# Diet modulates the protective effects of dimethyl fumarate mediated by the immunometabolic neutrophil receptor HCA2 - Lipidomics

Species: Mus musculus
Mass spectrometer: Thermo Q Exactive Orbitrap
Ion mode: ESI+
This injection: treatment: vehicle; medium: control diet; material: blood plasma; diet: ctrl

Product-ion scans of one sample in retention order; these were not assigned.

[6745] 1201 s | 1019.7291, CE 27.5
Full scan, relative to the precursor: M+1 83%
[91.950, 45]
[216.035, 5]
[322.182, 5]
[338.930, 5]
[351.230, 8]
[378.448, 7]
[623.502, 10]
[647.502, 11]
[669.486, 14]
[801.121, 7]
[925.812, 7]
[951.571, 9]
[951.743, 100]

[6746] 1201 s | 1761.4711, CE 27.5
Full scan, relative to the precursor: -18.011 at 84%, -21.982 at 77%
[137.194, 24]
[141.757, 25]
[158.195, 30]
[178.351, 30]
[202.890, 29]
[385.507, 46]
[437.102, 38]
[504.618, 43]
[543.066, 45]
[575.502, 100]
[1232.470, 56]

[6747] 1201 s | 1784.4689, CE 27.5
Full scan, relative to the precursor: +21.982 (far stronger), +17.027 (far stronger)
[229.913, 8]
[273.772, 7]
[307.447, 8]
[387.087, 9]
[435.183, 8]
[601.507, 12]
[619.483, 11]
[620.477, 10]
[621.484, 18]
[622.487, 19]
[623.494, 15]
[624.506, 16]
[685.207, 12]
[699.645, 11]
[708.591, 10]
[901.726, 30]
[902.733, 97]
[903.736, 100]
[904.736, 46]
[927.740, 11]
[928.751, 14]
[929.751, 18]

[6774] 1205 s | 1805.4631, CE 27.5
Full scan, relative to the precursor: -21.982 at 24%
[351.232, 7]
[575.504, 14]
[597.487, 18]
[598.493, 6]
[599.503, 6]
[601.520, 7]
[619.472, 8]
[621.489, 8]
[623.504, 8]
[645.492, 8]
[647.502, 10]
[648.511, 4]
[669.487, 23]
[670.493, 5]
[875.713, 24]
[876.716, 11]
[901.728, 52]
[902.732, 26]
[925.728, 100]
[926.732, 49]
[951.744, 58]
[952.746, 23]

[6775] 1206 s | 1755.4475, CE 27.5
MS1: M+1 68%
[571.472, 3]
[573.487, 4]
[575.508, 7]
[595.475, 6]
[596.481, 3]
[597.489, 20]
[598.492, 7]
[599.504, 5]
[600.510, 3]
[601.523, 4]
[619.471, 17]
[620.481, 6]
[621.490, 13]
[622.495, 4]
[623.504, 6]
[645.490, 3]
[647.506, 7]
[875.712, 86]
[876.716, 54]
[901.728, 100]
[902.732, 76]
[927.754, 4]

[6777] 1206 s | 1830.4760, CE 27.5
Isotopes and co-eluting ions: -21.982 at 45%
[351.232, 7]
[575.505, 8]
[597.488, 11]
[621.492, 7]
[623.501, 14]
[645.489, 10]
[647.503, 17]
[649.523, 7]
[669.491, 16]
[670.492, 11]
[671.506, 13]
[875.718, 6]
[901.727, 46]
[902.729, 22]
[925.725, 46]
[926.733, 37]
[927.743, 37]
[928.741, 17]
[951.744, 100]
[952.749, 46]
[977.760, 22]
[978.769, 11]

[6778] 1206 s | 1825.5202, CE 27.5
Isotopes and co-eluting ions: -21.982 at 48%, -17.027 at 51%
[131.085, 15]
[133.101, 26]
[135.117, 32]
[149.133, 15]
[161.133, 18]
[175.148, 14]
[263.237, 23]
[265.254, 18]
[339.290, 34]
[575.505, 100]
[576.510, 25]
[597.494, 25]
[599.504, 33]
[600.512, 25]
[601.520, 97]
[602.519, 43]
[623.503, 24]
[625.523, 40]
[647.507, 27]
[649.523, 22]
[1561.783, 16]
[1787.625, 21]

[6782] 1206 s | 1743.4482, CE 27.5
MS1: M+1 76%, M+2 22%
[468.194, 5]
[561.488, 7]
[575.507, 9]
[583.477, 9]
[587.505, 6]
[595.475, 6]
[597.490, 16]
[599.502, 10]
[619.473, 12]
[621.485, 20]
[622.492, 6]
[726.083, 6]
[863.712, 68]
[864.716, 37]
[875.715, 39]
[876.713, 29]
[889.727, 38]
[890.737, 21]
[901.729, 100]
[902.733, 61]
[927.733, 10]
[1607.223, 6]

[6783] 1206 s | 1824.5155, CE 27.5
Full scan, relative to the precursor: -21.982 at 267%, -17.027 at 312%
[131.085, 14]
[133.686, 11]
[151.164, 13]
[192.756, 14]
[423.987, 18]
[498.495, 17]
[575.504, 100]
[576.511, 20]
[623.504, 33]
[673.530, 25]
[817.923, 21]

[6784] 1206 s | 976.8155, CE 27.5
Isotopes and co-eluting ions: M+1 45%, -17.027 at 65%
[79.054, 44]
[80.074, 28]
[81.070, 99]
[91.055, 41]
[91.948, 63]
[91.954, 65]
[93.070, 37]
[95.086, 100]
[96.089, 62]
[109.102, 46]
[122.105, 28]
[194.767, 31]
[279.230, 36]
[441.161, 33]
[480.753, 37]
[525.976, 33]

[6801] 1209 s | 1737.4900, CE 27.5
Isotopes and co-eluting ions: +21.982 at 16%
[121.101, 28]
[133.101, 16]
[135.117, 17]
[147.117, 16]
[203.181, 26]
[263.238, 25]
[287.237, 23]
[313.275, 18]
[337.274, 29]
[339.288, 18]
[559.472, 23]
[561.493, 71]
[575.505, 100]
[576.508, 39]
[587.522, 19]
[599.508, 73]
[600.508, 31]
[601.524, 56]
[617.826, 18]
[623.504, 24]
[1381.449, 19]
[1469.365, 22]

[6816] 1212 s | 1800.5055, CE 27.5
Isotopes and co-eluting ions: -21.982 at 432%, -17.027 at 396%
[135.804, 15]
[139.046, 14]
[163.617, 15]
[203.179, 24]
[206.742, 18]
[313.273, 37]
[337.277, 30]
[559.165, 25]
[575.506, 100]
[576.518, 32]
[599.503, 27]
[601.521, 35]
[623.503, 33]
[625.530, 31]
[910.920, 29]
[1099.382, 31]
[1652.656, 31]
[1780.659, 29]

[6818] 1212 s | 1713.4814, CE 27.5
[125.219, 46]
[179.502, 63]
[425.614, 88]
[523.523, 81]
[575.508, 100]
[1227.748, 98]

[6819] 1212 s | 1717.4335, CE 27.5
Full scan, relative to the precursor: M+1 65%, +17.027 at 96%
[233.108, 18]
[366.614, 22]
[721.160, 27]
[837.699, 36]
[901.728, 100]
[902.732, 44]
[966.545, 25]

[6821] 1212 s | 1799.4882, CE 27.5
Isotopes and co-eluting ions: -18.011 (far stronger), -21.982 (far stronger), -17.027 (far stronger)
[140.431, 44]
[205.112, 41]
[281.973, 48]
[575.507, 100]
[634.878, 60]
[776.647, 69]
[811.940, 56]
[871.888, 54]
[901.732, 82]
[927.751, 76]
[1473.103, 60]

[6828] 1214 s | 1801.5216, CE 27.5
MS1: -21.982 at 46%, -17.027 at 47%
[131.086, 17]
[133.102, 17]
[135.117, 15]
[145.102, 12]
[147.117, 13]
[149.133, 12]
[161.133, 13]
[175.149, 12]
[203.180, 33]
[263.238, 13]
[269.227, 26]
[287.238, 21]
[313.275, 26]
[337.275, 38]
[339.290, 29]
[575.505, 100]
[576.508, 31]
[599.507, 17]
[601.521, 82]
[602.523, 27]
[623.505, 36]
[625.520, 22]

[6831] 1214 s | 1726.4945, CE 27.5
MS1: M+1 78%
[119.086, 8]
[121.102, 11]
[123.117, 9]
[133.102, 9]
[135.117, 11]
[203.180, 20]
[269.228, 13]
[287.238, 11]
[313.275, 19]
[337.274, 15]
[339.291, 9]
[547.473, 28]
[548.477, 10]
[549.488, 34]
[550.492, 9]
[573.489, 13]
[575.505, 100]
[576.509, 35]
[599.507, 12]
[601.521, 33]
[602.525, 14]
[623.505, 18]

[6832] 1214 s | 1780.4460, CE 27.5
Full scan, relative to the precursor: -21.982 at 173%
[123.117, 5]
[133.101, 5]
[135.117, 6]
[149.133, 5]
[203.180, 7]
[337.275, 7]
[339.290, 10]
[573.488, 8]
[574.493, 11]
[575.504, 24]
[576.507, 16]
[577.517, 6]
[597.488, 9]
[601.521, 30]
[602.525, 28]
[603.529, 13]
[621.490, 9]
[623.508, 6]
[625.520, 7]
[645.488, 9]
[901.728, 100]
[951.747, 6]

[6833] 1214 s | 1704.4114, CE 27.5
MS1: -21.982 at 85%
[121.101, 14]
[123.117, 13]
[135.117, 19]
[237.222, 12]
[263.238, 13]
[265.252, 13]
[547.476, 26]
[548.477, 24]
[549.488, 37]
[550.493, 36]
[573.489, 56]
[574.492, 74]
[575.502, 91]
[576.507, 79]
[577.511, 28]
[601.520, 56]
[602.524, 69]
[603.528, 31]
[825.693, 19]
[875.719, 22]
[901.730, 100]
[927.743, 15]

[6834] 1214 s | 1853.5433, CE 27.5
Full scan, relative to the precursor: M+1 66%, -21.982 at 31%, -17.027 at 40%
[131.086, 39]
[133.101, 22]
[135.116, 30]
[145.101, 23]
[203.180, 34]
[247.093, 21]
[252.698, 23]
[296.474, 30]
[318.002, 30]
[337.275, 39]
[338.759, 27]
[339.292, 41]
[343.716, 29]
[366.894, 25]
[466.447, 31]
[575.509, 42]
[576.503, 42]
[601.522, 100]
[649.521, 34]
[651.541, 47]
[1050.469, 39]
[1514.663, 37]

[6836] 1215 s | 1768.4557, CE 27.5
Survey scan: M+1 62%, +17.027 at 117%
[136.515, 29]
[157.119, 28]
[188.950, 30]
[212.070, 38]
[309.993, 46]
[562.338, 43]
[763.175, 53]
[889.736, 92]
[901.732, 56]
[927.746, 97]
[939.751, 100]

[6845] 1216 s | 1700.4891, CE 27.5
[121.101, 10]
[123.117, 12]
[203.179, 7]
[239.237, 8]
[263.239, 11]
[313.274, 19]
[337.278, 10]
[339.293, 9]
[361.962, 8]
[466.428, 7]
[521.452, 9]
[523.476, 16]
[547.478, 22]
[548.475, 13]
[549.488, 41]
[558.614, 8]
[573.489, 55]
[575.505, 100]
[576.511, 18]
[577.524, 12]
[601.521, 35]
[1596.809, 10]

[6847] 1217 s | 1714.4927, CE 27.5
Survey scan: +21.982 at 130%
[121.101, 38]
[122.062, 31]
[139.194, 36]
[168.491, 40]
[293.870, 44]
[379.529, 42]
[549.487, 60]
[573.493, 100]
[575.502, 76]
[601.524, 70]
[720.631, 52]

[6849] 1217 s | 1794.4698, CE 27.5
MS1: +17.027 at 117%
[126.973, 51]
[131.179, 49]
[133.091, 52]
[202.572, 63]
[272.534, 73]
[281.596, 70]
[416.267, 79]
[787.796, 100]

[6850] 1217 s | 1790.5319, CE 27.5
[123.117, 39]
[221.119, 43]
[232.221, 39]
[235.433, 48]
[245.633, 42]
[279.607, 45]
[589.520, 100]
[601.524, 82]
[835.628, 80]

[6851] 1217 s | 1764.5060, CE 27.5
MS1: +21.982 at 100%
[143.963, 39]
[162.664, 45]
[186.203, 53]
[187.726, 49]
[238.590, 55]
[252.298, 59]
[267.624, 57]
[279.968, 71]
[307.139, 62]
[377.547, 71]
[626.526, 82]
[667.791, 77]
[851.719, 95]
[877.731, 97]
[1021.899, 100]
[1467.041, 95]

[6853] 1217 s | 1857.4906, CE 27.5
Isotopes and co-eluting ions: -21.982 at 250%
[169.540, 45]
[198.865, 51]
[315.769, 54]
[339.287, 65]
[349.382, 55]
[505.682, 81]
[601.527, 100]
[833.289, 75]

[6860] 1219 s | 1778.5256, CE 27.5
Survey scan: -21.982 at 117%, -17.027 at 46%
[123.117, 11]
[133.102, 10]
[135.117, 12]
[137.133, 8]
[149.133, 8]
[161.133, 8]
[203.180, 9]
[263.238, 16]
[265.254, 9]
[313.278, 9]
[337.275, 14]
[339.290, 13]
[573.491, 9]
[575.506, 74]
[576.508, 21]
[577.521, 11]
[599.506, 51]
[600.510, 14]
[601.521, 100]
[602.526, 27]
[623.504, 10]
[625.520, 8]

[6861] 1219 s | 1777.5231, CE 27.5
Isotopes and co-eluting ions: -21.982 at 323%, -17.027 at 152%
[123.117, 9]
[131.085, 9]
[133.101, 11]
[135.118, 12]
[147.117, 8]
[149.133, 8]
[161.133, 7]
[203.180, 12]
[263.238, 20]
[265.253, 10]
[313.274, 10]
[337.276, 19]
[339.289, 13]
[573.492, 14]
[575.506, 100]
[577.519, 13]
[599.506, 52]
[601.521, 93]
[603.539, 9]
[623.508, 17]
[625.522, 9]
[649.524, 8]

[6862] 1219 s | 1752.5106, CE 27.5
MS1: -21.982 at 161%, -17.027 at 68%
[121.102, 14]
[123.117, 11]
[133.101, 9]
[135.117, 9]
[163.148, 6]
[175.149, 6]
[203.181, 7]
[263.238, 16]
[265.253, 8]
[313.276, 11]
[337.274, 11]
[549.491, 11]
[573.488, 18]
[575.505, 100]
[576.509, 26]
[577.519, 14]
[578.527, 6]
[599.506, 55]
[600.512, 9]
[601.521, 68]
[602.526, 8]
[623.506, 9]

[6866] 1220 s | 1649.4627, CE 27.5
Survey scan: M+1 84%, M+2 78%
[126.953, 11]
[132.582, 12]
[138.062, 13]
[148.691, 16]
[198.234, 22]
[214.273, 18]
[224.062, 21]
[232.165, 15]
[280.286, 18]
[325.766, 19]
[523.474, 48]
[547.479, 70]
[549.493, 76]
[573.493, 50]
[575.508, 100]
[601.521, 23]
[679.869, 21]
[901.868, 25]
[1611.324, 26]

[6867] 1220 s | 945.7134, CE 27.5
[81.071, 6]
[91.951, 17]
[109.987, 5]
[110.904, 6]
[123.117, 5]
[489.867, 6]
[575.506, 8]
[597.482, 14]
[621.492, 9]
[877.727, 100]
[915.015, 6]

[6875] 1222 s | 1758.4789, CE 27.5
[303.230, 3]
[575.505, 10]
[576.509, 4]
[597.487, 16]
[598.492, 5]
[599.505, 11]
[600.509, 4]
[601.520, 13]
[602.523, 6]
[621.487, 23]
[622.490, 7]
[623.503, 23]
[624.506, 7]
[877.729, 84]
[878.731, 45]
[903.744, 100]
[904.747, 56]

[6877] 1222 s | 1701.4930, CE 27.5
[121.102, 6]
[123.117, 8]
[135.117, 6]
[137.133, 5]
[149.133, 4]
[163.148, 4]
[239.238, 6]
[245.227, 6]
[263.237, 13]
[313.274, 5]
[337.274, 5]
[547.474, 10]
[549.490, 30]
[550.493, 10]
[573.489, 29]
[574.493, 11]
[575.505, 100]
[576.509, 37]
[599.506, 40]
[600.508, 15]
[601.521, 17]
[602.525, 6]

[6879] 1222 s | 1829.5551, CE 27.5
[131.085, 9]
[133.101, 9]
[135.117, 11]
[145.101, 8]
[147.117, 7]
[149.133, 7]
[161.133, 7]
[163.148, 7]
[263.237, 11]
[265.254, 12]
[337.274, 11]
[339.290, 12]
[575.506, 23]
[576.510, 7]
[599.506, 38]
[600.511, 12]
[601.521, 100]
[602.523, 32]
[603.537, 19]
[649.523, 12]
[651.537, 10]
[675.539, 7]

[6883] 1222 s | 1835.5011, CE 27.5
[135.116, 3]
[232.716, 3]
[259.641, 4]
[502.592, 6]
[575.505, 5]
[597.489, 9]
[601.525, 16]
[612.400, 5]
[614.640, 6]
[623.506, 19]
[649.520, 6]
[671.507, 16]
[877.744, 7]
[901.893, 5]
[903.741, 43]
[904.750, 17]
[953.761, 100]
[954.767, 42]
[979.779, 18]
[980.777, 16]

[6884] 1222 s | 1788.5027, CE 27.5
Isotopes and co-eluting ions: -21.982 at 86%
[124.419, 2]
[164.887, 3]
[198.079, 3]
[365.305, 4]
[601.521, 9]
[602.526, 11]
[603.532, 7]
[621.488, 5]
[622.494, 15]
[623.503, 17]
[624.505, 21]
[625.512, 11]
[626.513, 6]
[903.744, 24]
[904.749, 100]
[905.751, 93]
[906.755, 53]
[907.764, 6]
[1621.300, 6]

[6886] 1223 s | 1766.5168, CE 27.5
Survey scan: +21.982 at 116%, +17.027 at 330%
[122.681, 17]
[133.101, 21]
[135.117, 28]
[192.103, 20]
[193.616, 19]
[203.180, 26]
[345.028, 24]
[468.845, 29]
[563.507, 44]
[575.507, 100]
[576.512, 38]
[589.519, 49]
[590.532, 32]
[599.505, 94]
[601.524, 80]
[602.525, 33]
[657.884, 28]

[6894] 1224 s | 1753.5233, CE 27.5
[121.102, 11]
[123.117, 10]
[133.102, 5]
[135.117, 10]
[137.133, 7]
[149.133, 7]
[161.133, 6]
[163.149, 6]
[245.227, 7]
[261.221, 5]
[263.237, 18]
[265.253, 9]
[337.275, 6]
[573.488, 8]
[575.505, 77]
[576.508, 24]
[577.519, 6]
[599.505, 100]
[600.509, 32]
[601.521, 93]
[602.524, 29]
[603.539, 7]

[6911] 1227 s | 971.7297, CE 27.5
[91.948, 10]
[91.954, 11]
[95.085, 8]
[212.124, 5]
[212.849, 4]
[601.514, 6]
[621.484, 12]
[623.501, 17]
[903.743, 100]
[955.343, 5]

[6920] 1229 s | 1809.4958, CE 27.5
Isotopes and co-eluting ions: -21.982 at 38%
[351.230, 9]
[577.518, 10]
[599.504, 17]
[600.506, 9]
[601.519, 11]
[602.524, 7]
[603.530, 10]
[621.484, 8]
[623.504, 13]
[625.522, 11]
[645.490, 9]
[649.522, 8]
[671.503, 23]
[672.509, 8]
[877.728, 17]
[878.729, 8]
[903.744, 42]
[904.746, 22]
[927.745, 100]
[928.748, 57]
[953.759, 52]
[954.764, 28]

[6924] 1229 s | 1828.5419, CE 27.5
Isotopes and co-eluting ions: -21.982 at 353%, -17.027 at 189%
[131.086, 8]
[135.117, 11]
[143.085, 8]
[227.180, 6]
[239.238, 7]
[265.253, 13]
[311.238, 11]
[313.275, 14]
[339.289, 12]
[418.527, 8]
[426.548, 8]
[575.512, 11]
[577.520, 100]
[578.528, 23]
[603.542, 11]
[623.509, 27]
[624.506, 9]
[649.523, 35]
[650.529, 17]
[877.722, 16]
[903.749, 18]
[904.747, 21]

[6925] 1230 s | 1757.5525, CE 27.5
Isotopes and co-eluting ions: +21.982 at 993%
[135.117, 16]
[263.238, 20]
[573.490, 15]
[574.494, 20]
[575.504, 73]
[576.510, 88]
[577.514, 65]
[578.516, 29]
[599.505, 62]
[600.509, 100]
[601.515, 98]
[602.521, 96]
[603.530, 50]
[604.540, 23]
[645.488, 14]
[877.726, 60]
[878.738, 17]
[901.729, 46]
[902.736, 37]
[903.749, 47]
[927.742, 46]
[928.750, 36]

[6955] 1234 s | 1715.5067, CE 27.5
[123.117, 15]
[239.239, 12]
[263.239, 23]
[265.255, 12]
[313.274, 12]
[339.292, 23]
[537.494, 35]
[561.490, 53]
[562.496, 15]
[563.510, 29]
[564.515, 13]
[573.490, 19]
[575.505, 100]
[576.512, 27]
[577.520, 63]
[578.523, 22]
[599.503, 61]
[600.511, 21]
[601.523, 34]
[602.526, 15]
[603.537, 18]
[625.528, 15]

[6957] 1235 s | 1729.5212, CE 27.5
[135.118, 27]
[203.178, 28]
[307.776, 26]
[359.363, 26]
[382.577, 25]
[444.498, 27]
[561.488, 38]
[563.504, 30]
[573.487, 41]
[574.490, 37]
[575.506, 76]
[576.510, 65]
[577.519, 58]
[578.526, 38]
[587.506, 65]
[589.523, 100]
[590.528, 35]
[599.504, 41]
[600.508, 63]
[601.521, 90]
[602.530, 33]
[1282.521, 31]

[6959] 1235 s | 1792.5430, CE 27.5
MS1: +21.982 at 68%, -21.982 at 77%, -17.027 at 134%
[124.772, 20]
[127.956, 20]
[133.101, 30]
[135.117, 28]
[135.979, 19]
[153.173, 21]
[161.133, 24]
[171.116, 23]
[183.531, 23]
[246.003, 32]
[255.390, 32]
[265.253, 42]
[316.134, 34]
[577.523, 100]
[589.523, 51]
[601.515, 47]
[603.533, 47]
[654.096, 46]

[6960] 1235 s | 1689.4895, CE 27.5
[179.323, 42]
[423.036, 60]
[557.245, 58]
[561.488, 73]
[562.487, 83]
[575.508, 99]
[577.517, 100]
[600.496, 72]
[602.519, 61]
[615.173, 61]
[847.349, 72]
[962.218, 76]

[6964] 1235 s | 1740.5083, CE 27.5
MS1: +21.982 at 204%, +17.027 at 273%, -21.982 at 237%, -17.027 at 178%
[124.529, 40]
[174.190, 56]
[232.034, 58]
[235.478, 62]
[302.416, 60]
[313.987, 62]
[319.401, 67]
[341.601, 69]
[547.131, 79]
[717.029, 75]
[912.488, 87]
[965.507, 92]
[1531.042, 100]

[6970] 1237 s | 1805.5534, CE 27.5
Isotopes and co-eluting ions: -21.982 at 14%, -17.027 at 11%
[131.086, 14]
[133.102, 16]
[135.117, 18]
[147.117, 11]
[149.133, 10]
[203.180, 37]
[265.253, 27]
[269.227, 24]
[287.237, 20]
[313.276, 28]
[339.290, 57]
[575.504, 25]
[577.521, 100]
[578.524, 27]
[599.506, 20]
[601.521, 26]
[603.537, 80]
[604.540, 25]
[625.521, 53]
[626.524, 20]
[627.538, 13]
[651.538, 21]

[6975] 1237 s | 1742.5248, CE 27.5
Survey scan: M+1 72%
[121.101, 4]
[135.117, 4]
[265.254, 4]
[339.290, 7]
[561.492, 6]
[563.505, 7]
[575.505, 9]
[577.521, 15]
[578.524, 5]
[589.522, 5]
[599.500, 7]
[601.523, 6]
[603.534, 8]
[625.521, 14]
[626.527, 5]
[647.502, 18]
[648.509, 4]
[673.518, 4]
[834.753, 12]
[835.761, 6]
[929.761, 100]
[930.763, 64]

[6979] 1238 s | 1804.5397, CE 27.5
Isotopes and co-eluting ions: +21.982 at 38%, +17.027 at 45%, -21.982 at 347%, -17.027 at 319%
[145.401, 16]
[157.518, 15]
[159.998, 14]
[197.706, 17]
[246.281, 17]
[264.866, 19]
[265.254, 21]
[305.296, 19]
[342.550, 21]
[417.213, 21]
[575.501, 29]
[577.520, 100]
[602.352, 24]
[702.324, 23]
[879.744, 25]
[1047.783, 28]
[1247.939, 26]
[1645.850, 27]

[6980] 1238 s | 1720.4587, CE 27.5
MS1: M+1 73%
[121.101, 19]
[123.117, 20]
[138.468, 15]
[206.650, 17]
[246.680, 18]
[575.505, 83]
[576.510, 71]
[577.516, 41]
[599.507, 35]
[600.512, 35]
[601.515, 57]
[603.538, 46]
[604.542, 49]
[647.505, 35]
[660.999, 27]
[877.718, 39]
[903.750, 100]
[904.753, 77]
[905.763, 60]
[906.753, 47]
[907.755, 34]
[1342.456, 26]

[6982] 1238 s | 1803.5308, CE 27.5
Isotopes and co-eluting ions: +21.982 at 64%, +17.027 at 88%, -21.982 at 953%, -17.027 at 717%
[181.196, 36]
[213.025, 37]
[253.045, 43]
[324.874, 46]
[515.206, 50]
[577.514, 99]
[687.714, 50]
[699.711, 56]
[739.510, 56]
[747.334, 57]
[778.943, 68]
[854.725, 54]
[883.080, 61]
[903.745, 100]

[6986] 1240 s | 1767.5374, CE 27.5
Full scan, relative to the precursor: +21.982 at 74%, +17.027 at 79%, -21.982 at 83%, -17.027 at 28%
[133.101, 9]
[135.117, 8]
[269.228, 8]
[289.900, 8]
[339.294, 9]
[452.885, 8]
[524.393, 10]
[563.507, 10]
[575.506, 13]
[577.523, 30]
[587.503, 10]
[588.510, 10]
[589.526, 22]
[591.541, 16]
[599.513, 14]
[601.521, 13]
[625.523, 19]
[651.542, 9]
[699.537, 10]
[955.775, 100]
[956.777, 65]
[1668.061, 12]

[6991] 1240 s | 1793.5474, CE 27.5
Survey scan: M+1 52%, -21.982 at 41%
[185.341, 18]
[197.732, 18]
[203.181, 25]
[214.313, 22]
[232.912, 20]
[283.723, 23]
[389.223, 27]
[599.502, 43]
[603.537, 55]
[981.799, 100]

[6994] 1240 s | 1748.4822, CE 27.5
[140.264, 10]
[169.826, 11]
[245.056, 13]
[247.939, 15]
[383.666, 16]
[433.264, 17]
[446.037, 16]
[865.728, 28]
[869.070, 20]
[879.744, 48]
[891.737, 100]
[905.765, 35]
[917.764, 52]

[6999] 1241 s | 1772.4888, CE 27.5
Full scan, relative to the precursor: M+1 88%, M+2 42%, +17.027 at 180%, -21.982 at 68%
[135.116, 31]
[268.432, 26]
[290.761, 25]
[348.826, 30]
[477.577, 33]
[575.506, 44]
[589.521, 41]
[591.536, 57]
[599.510, 34]
[600.499, 32]
[601.524, 100]
[602.523, 70]
[603.534, 57]
[663.979, 34]
[891.727, 54]
[941.765, 51]

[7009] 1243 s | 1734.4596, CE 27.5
[121.102, 13]
[123.117, 12]
[135.117, 12]
[137.133, 6]
[149.133, 8]
[239.237, 10]
[245.227, 6]
[263.238, 13]
[264.241, 6]
[265.253, 17]
[266.257, 7]
[339.290, 6]
[575.505, 90]
[576.508, 99]
[577.518, 100]
[578.523, 79]
[579.527, 30]
[601.520, 80]
[602.524, 98]
[603.529, 53]
[604.537, 20]
[605.543, 6]

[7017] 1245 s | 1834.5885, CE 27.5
[131.086, 9]
[135.117, 17]
[149.132, 13]
[159.118, 9]
[171.117, 10]
[247.242, 11]
[265.254, 23]
[287.803, 8]
[321.262, 8]
[339.290, 31]
[575.510, 16]
[577.523, 32]
[601.521, 100]
[602.527, 18]
[603.535, 90]
[604.541, 31]
[629.550, 22]
[651.537, 32]
[677.557, 20]
[775.125, 11]
[779.669, 10]
[1745.357, 12]

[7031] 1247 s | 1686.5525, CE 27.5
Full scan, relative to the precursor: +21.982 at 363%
[121.101, 10]
[123.116, 8]
[135.117, 6]
[149.132, 7]
[225.222, 9]
[239.237, 11]
[263.238, 12]
[265.254, 12]
[272.298, 6]
[523.473, 40]
[524.479, 13]
[569.544, 5]
[570.549, 100]
[571.553, 37]
[575.505, 90]
[576.509, 40]
[577.521, 88]
[578.523, 29]
[601.520, 93]
[602.523, 38]
[854.727, 15]
[855.730, 12]

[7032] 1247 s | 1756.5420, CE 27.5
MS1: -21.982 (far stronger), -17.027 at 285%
[121.101, 9]
[123.117, 7]
[135.117, 10]
[141.729, 5]
[154.017, 5]
[161.133, 8]
[168.295, 5]
[239.238, 8]
[240.880, 6]
[263.239, 8]
[265.254, 11]
[288.998, 7]
[339.292, 12]
[575.504, 49]
[577.519, 63]
[601.520, 100]
[603.537, 34]
[1177.896, 10]
[1276.591, 10]

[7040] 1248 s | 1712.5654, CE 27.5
[523.477, 3]
[570.551, 8]
[573.491, 5]
[575.505, 15]
[576.508, 12]
[577.519, 10]
[578.526, 6]
[597.486, 19]
[598.490, 17]
[599.500, 14]
[600.506, 8]
[601.519, 24]
[602.528, 6]
[603.535, 16]
[623.504, 8]
[624.508, 10]
[853.727, 48]
[854.732, 70]
[855.735, 25]
[879.744, 59]
[880.748, 100]
[881.751, 36]

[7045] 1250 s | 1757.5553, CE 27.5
[121.102, 9]
[123.117, 8]
[135.117, 9]
[137.133, 5]
[149.133, 5]
[163.148, 5]
[239.238, 5]
[245.227, 5]
[247.243, 5]
[263.238, 13]
[265.253, 13]
[339.290, 6]
[575.505, 50]
[576.509, 15]
[577.521, 46]
[578.524, 15]
[599.505, 16]
[601.521, 100]
[602.524, 34]
[603.536, 60]
[604.540, 20]
[627.536, 7]
